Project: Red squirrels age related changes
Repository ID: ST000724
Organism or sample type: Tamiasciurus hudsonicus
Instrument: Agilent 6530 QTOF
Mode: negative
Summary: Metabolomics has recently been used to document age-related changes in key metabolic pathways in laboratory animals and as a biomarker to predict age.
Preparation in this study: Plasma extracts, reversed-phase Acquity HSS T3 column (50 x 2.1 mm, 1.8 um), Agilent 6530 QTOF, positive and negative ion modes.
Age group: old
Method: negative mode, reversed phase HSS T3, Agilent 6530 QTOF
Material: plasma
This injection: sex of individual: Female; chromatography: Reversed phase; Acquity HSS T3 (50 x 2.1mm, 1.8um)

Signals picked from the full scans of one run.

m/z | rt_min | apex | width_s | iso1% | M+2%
158.978 | 0.51 | 8.8e3 | 3 | 19 | 19
112.986 | 0.56 | 3.1e5 | 3 | 2 | 1
102.956 | 0.58 | 6.8e4 | 3 | - | -
104.953 | 0.58 | 2.1e4 | 3 | - | -
346.817 | 0.58 | 1.2e4 | 2 | - | -
344.819 | 0.58 | 8.9e3 | 2 | - | -
160.915 | 0.58 | 8.0e3 | 2 | - | -
278.829 | 0.59 | 3.2e4 | 2 | - | -
276.832 | 0.59 | 2.6e4 | 2 | - | -
280.826 | 0.59 | 1.6e4 | 2 | - | -
218.873 | 0.59 | 1.5e4 | 2 | - | -
220.871 | 0.59 | 1.5e4 | 2 | - | -
158.045 | 0.67 | 8.6e4 | 3 | - | -
179.055 | 0.67 | 2.8e4 | 3 | - | -
185.021 | 0.67 | 2.6e4 | 3 | 7 | -
130.062 | 0.67 | 2.2e4 | 3 | - | -
225.061 | 0.67 | 1.1e4 | 4 | - | -
377.085 | 0.68 | 8.6e4 | 4 | 14 | 34
133.013 | 0.68 | 8.1e4 | 4 | - | -
256.059 | 0.68 | 2.8e4 | 3 | 10 | 36
105.019 | 0.68 | 2.5e4 | 3 | - | -
199.037 | 0.68 | 1.9e4 | 4 | - | -
191.053 | 0.68 | 1.9e4 | 3 | - | -
254.981 | 0.68 | 1.8e4 | 3 | - | -
435.044 | 0.68 | 1.7e4 | 4 | - | -
264.057 | 0.68 | 1.3e4 | 3 | - | -
437.042 | 0.68 | 1.3e4 | 4 | - | -
161.010 | 0.68 | 1.1e4 | 4 | - | -
285.082 | 0.68 | 9.5e3 | 3 | - | -
243.060 | 0.68 | 9.3e3 | 3 | - | -
149.045 | 0.68 | 9.1e3 | 4 | - | -
119.035 | 0.68 | 8.9e3 | 14 | - | -
144.029 | 0.69 | 2.8e4 | 3 | - | -
197.807 | 0.70 | 4.7e4 | 10 | 3 | 46
195.810 | 0.70 | 3.9e4 | 10 | 3 | -
145.014 | 0.72 | 1.5e5 | 3 | - | -
134.009 | 0.72 | 4.0e4 | 3 | - | -
101.024 | 0.72 | 2.6e4 | 3 | 5 | -
202.972 | 0.72 | 2.4e4 | 3 | - | -
115.999 | 0.72 | 1.7e4 | 3 | - | -
224.956 | 0.72 | 1.6e4 | 3 | - | -
282.913 | 0.72 | 8.2e3 | 4 | - | -
306.057 | 0.73 | 1.3e4 | 4 | 16 | -
279.038 | 0.73 | 2.7e4 | 7 | 14 | 33
191.020 | 0.75 | 3.1e4 | 4 | 9 | -
154.918 | 0.77 | 1.2e4 | 9 | - | -
96.960 | 0.80 | 1.2e4 | 10 | - | -
164.947 | 0.81 | 8.9e3 | 5 | - | -
213.888 | 0.83 | 9.9e3 | 3 | - | -
146.983 | 0.85 | 3.5e4 | 5 | 4 | 32
269.087 | 0.86 | 3.1e4 | 4 | 12 | -
201.037 | 0.87 | 8.4e4 | 4 | 7 | -
208.973 | 0.87 | 3.2e4 | 5 | 5 | 7
125.000 | 0.87 | 2.7e4 | 4 | - | -
134.009 | 0.87 | 1.3e4 | 5 | - | -
313.051 | 0.87 | 9.2e3 | 4 | - | -
126.998 | 0.87 | 9.2e3 | 4 | - | -
89.025 | 0.88 | 6.0e5 | 4 | 3 | 1
179.055 | 0.88 | 4.4e4 | 4 | - | -
187.041 | 0.88 | 3.0e4 | 4 | 9 | 3
186.043 | 0.88 | 8.4e3 | 4 | - | -
144.975 | 0.92 | 5.5e4 | 3 | - | -
247.943 | 0.92 | 1.3e4 | 3 | - | -
185.953 | 0.92 | 1.0e4 | 3 | - | -
100.988 | 0.92 | 1.0e4 | 3 | 8 | -
156.974 | 0.93 | 4.0e4 | 3 | - | -
96.924 | 0.93 | 1.2e4 | 3 | - | -
243.020 | 0.94 | 1.2e4 | 3 | 15 | -
146.983 | 0.97 | 1.9e4 | 8 | - | -
89.025 | 0.98 | 6.0e5 | 4 | 3 | 1
201.038 | 0.98 | 7.7e4 | 5 | 7 | -
159.030 | 0.98 | 7.1e4 | 4 | - | -
187.042 | 0.98 | 2.7e4 | 4 | - | -
125.001 | 0.98 | 2.1e4 | 4 | - | -
269.087 | 0.98 | 2.0e4 | 5 | - | -
179.056 | 0.99 | 4.5e4 | 4 | - | -
225.062 | 0.99 | 1.5e4 | 9 | 13 | -
208.974 | 1.00 | 3.2e4 | 7 | - | -
189.040 | 1.01 | 3.1e4 | 4 | 8 | -
147.027 | 1.01 | 1.0e4 | 6 | - | -
209.008 | 1.03 | 3.5e4 | 5 | 8 | -
115.004 | 1.03 | 2.1e4 | 4 | 6 | -
191.020 | 1.05 | 2.9e4 | 6 | 7 | -
171.008 | 1.09 | 1.1e4 | 11 | 12 | 46
135.031 | 1.10 | 7.8e4 | 11 | 7 | -
195.811 | 1.16 | 1.3e4 | 13 | 3 | -
197.808 | 1.18 | 1.5e4 | 14 | - | -
236.968 | 1.18 | 9.2e3 | 6 | 7 | -
128.035 | 1.22 | 7.9e4 | 6 | 7 | -
247.984 | 1.23 | 8.6e3 | 6 | - | -
159.030 | 1.23 | 3.0e4 | 5 | - | -
151.026 | 1.29 | 6.8e4 | 7 | 7 | -
117.019 | 1.34 | 8.3e4 | 5 | 5 | -
180.066 | 1.34 | 6.3e4 | 5 | 10 | 1
279.039 | 1.35 | 8.6e4 | 7 | 10 | 31
209.012 | 1.36 | 2.1e4 | 6 | 8 | 7
243.062 | 1.38 | 2.1e4 | 6 | 11 | 3
289.067 | 1.38 | 1.8e4 | 6 | 12 | -
341.029 | 1.38 | 8.8e3 | 6 | - | -
189.040 | 1.41 | 1.5e4 | 7 | 11 | -
161.045 | 1.50 | 2.2e4 | 13 | - | -
215.035 | 1.53 | 1.2e4 | 11 | - | -
103.040 | 1.54 | 1.8e4 | 10 | 6 | -
160.842 | 1.54 | 1.6e4 | 23 | - | -
171.027 | 1.54 | 1.1e4 | 11 | - | -
117.019 | 1.54 | 9.1e3 | 5 | 5 | -
162.839 | 1.58 | 1.4e4 | 26 | - | -
174.113 | 1.58 | 1.3e4 | 7 | 13 | -
130.087 | 1.62 | 6.5e4 | 10 | 8 | 1
198.074 | 1.62 | 1.1e4 | 10 | 13 | -
129.059 | 1.72 | 8.3e4 | 10 | - | -
325.032 | 1.83 | 1.1e4 | 34 | - | -
335.061 | 1.86 | 2.0e4 | 16 | 18 | 3
387.023 | 1.86 | 1.1e4 | 18 | 15 | -
550.166 | 1.87 | 1.0e4 | 4 | 28 | 7
267.074 | 1.88 | 5.7e5 | 7 | 12 | 2
535.156 | 1.88 | 2.1e5 | 4 | 23 | 4
303.050 | 1.88 | 9.3e4 | 7 | 12 | 32
557.137 | 1.88 | 3.6e4 | 5 | 24 | 7
365.041 | 1.88 | 2.6e4 | 11 | 17 | 8
96.960 | 1.88 | 1.8e4 | 58 | - | -
825.218 | 1.88 | 1.3e4 | 4 | 36 | 12
282.084 | 1.88 | 1.0e4 | 8 | 14 | -
397.099 | 1.88 | 8.9e3 | 5 | 19 | 5
419.082 | 1.89 | 9.3e3 | 6 | 25 | 5
129.019 | 1.90 | 1.3e5 | 5 | 6 | 1
160.043 | 1.93 | 1.5e4 | 8 | - | -
131.035 | 2.12 | 9.7e3 | 7 | 7 | -
207.076 | 2.24 | 1.1e4 | 8 | 12 | -
115.040 | 2.35 | 5.9e4 | 13 | 7 | -
215.033 | 2.50 | 9.0e3 | 9 | 9 | 36
564.193 | 2.52 | 2.0e4 | 7 | 33 | 7
293.054 | 2.53 | 1.1e4 | 5 | - | -
170.009 | 2.55 | 1.1e4 | 5 | - | -
232.059 | 2.56 | 3.3e4 | 9 | 13 | 2
164.071 | 2.57 | 5.3e5 | 7 | 10 | 1
683.267 | 2.57 | 3.2e4 | 7 | 40 | -
351.132 | 2.57 | 2.7e4 | 8 | - | -
712.219 | 2.57 | 1.2e4 | 7 | 44 | 12
222.030 | 2.57 | 1.1e4 | 10 | 15 | 33
188.986 | 2.58 | 1.7e5 | 6 | 8 | 6
117.055 | 2.59 | 1.0e4 | 8 | - | -
136.991 | 2.89 | 3.0e4 | 5 | 5 | 7
117.056 | 3.07 | 1.2e4 | 13 | - | -
172.991 | 3.14 | 2.9e4 | 6 | 9 | -
218.103 | 3.38 | 5.8e4 | 8 | 11 | 2
212.002 | 3.44 | 1.2e4 | 7 | 9 | -
117.056 | 3.60 | 4.3e4 | 7 | 7 | -
145.051 | 3.67 | 1.8e5 | 7 | 7 | 1
263.036 | 3.67 | 1.0e4 | 8 | 14 | 24
203.083 | 3.69 | 2.4e5 | 7 | 14 | 55
409.167 | 3.69 | 5.5e4 | 5 | 25 | 28
407.173 | 3.69 | 4.5e4 | 5 | 27 | -
239.059 | 3.69 | 1.9e4 | 6 | 14 | 99
431.149 | 3.69 | 1.8e4 | 6 | 28 | 33
429.155 | 3.69 | 1.6e4 | 6 | 29 | -
261.040 | 3.69 | 1.2e4 | 7 | 15 | -
271.070 | 3.70 | 1.4e4 | 9 | 20 | 59
181.050 | 3.92 | 2.5e4 | 8 | 10 | -
254.081 | 3.95 | 3.8e4 | 5 | 13 | 30
218.105 | 3.95 | 2.6e4 | 4 | 14 | -
285.061 | 4.09 | 4.5e4 | 10 | 12 | 3
197.043 | 4.46 | 9.1e3 | 10 | 10 | -
129.056 | 4.47 | 1.5e5 | 9 | 7 | -
138.056 | 4.77 | 8.9e3 | 6 | 9 | -
197.043 | 4.88 | 9.5e3 | 10 | 9 | -
129.056 | 4.89 | 1.8e5 | 9 | 7 | -
178.051 | 4.92 | 8.0e4 | 6 | 12 | 1
194.996 | 5.45 | 1.1e4 | 5 | 8 | -
137.037 | 5.47 | 3.2e4 | 5 | 9 | -
205.025 | 5.47 | 1.8e4 | 6 | - | -
297.064 | 5.47 | 1.1e4 | 5 | 15 | 7
131.071 | 5.66 | 3.7e4 | 5 | 8 | -
216.124 | 5.66 | 8.3e3 | 6 | 13 | -
212.979 | 5.75 | 5.5e4 | 9 | 5 | 1
168.989 | 5.75 | 3.9e4 | 10 | 4 | -
192.066 | 5.76 | 1.7e4 | 5 | 12 | -
159.066 | 5.87 | 8.3e3 | 5 | 8 | -
112.986 | 6.02 | 1.5e4 | 294 | - | -
361.129 | 6.50 | 2.3e4 | 5 | 20 | 5
249.088 | 6.60 | 1.8e4 | 5 | - | -
165.055 | 6.66 | 8.1e3 | 5 | 11 | -
345.134 | 6.74 | 3.4e4 | 5 | 21 | 4
165.055 | 7.22 | 1.2e4 | 6 | 14 | -
172.097 | 7.33 | 9.9e3 | 5 | 11 | -
345.135 | 7.56 | 7.8e4 | 5 | 19 | 3
165.032 | 7.66 | 1.3e4 | 6 | 10 | -
145.042 | 7.80 | 9.5e3 | 5 | 11 | -
206.082 | 7.87 | 2.4e4 | 5 | 14 | -
295.082 | 8.01 | 1.1e4 | 5 | 17 | -
245.093 | 8.11 | 1.0e4 | 5 | 17 | 8
137.024 | 8.41 | 1.0e4 | 7 | 8 | -
173.082 | 8.46 | 3.3e4 | 5 | 10 | -
171.066 | 8.59 | 1.1e4 | 6 | 11 | -
691.278 | 8.66 | 2.2e6 | 5 | 44 | 12
345.135 | 8.66 | 1.5e6 | 6 | 21 | 3
713.260 | 8.66 | 2.1e5 | 6 | 41 | 11
691.505 | 8.66 | 1.7e5 | 4 | - | -
239.144 | 8.66 | 9.8e3 | 6 | 22 | -
381.112 | 8.66 | 1.3e5 | 7 | 20 | 33
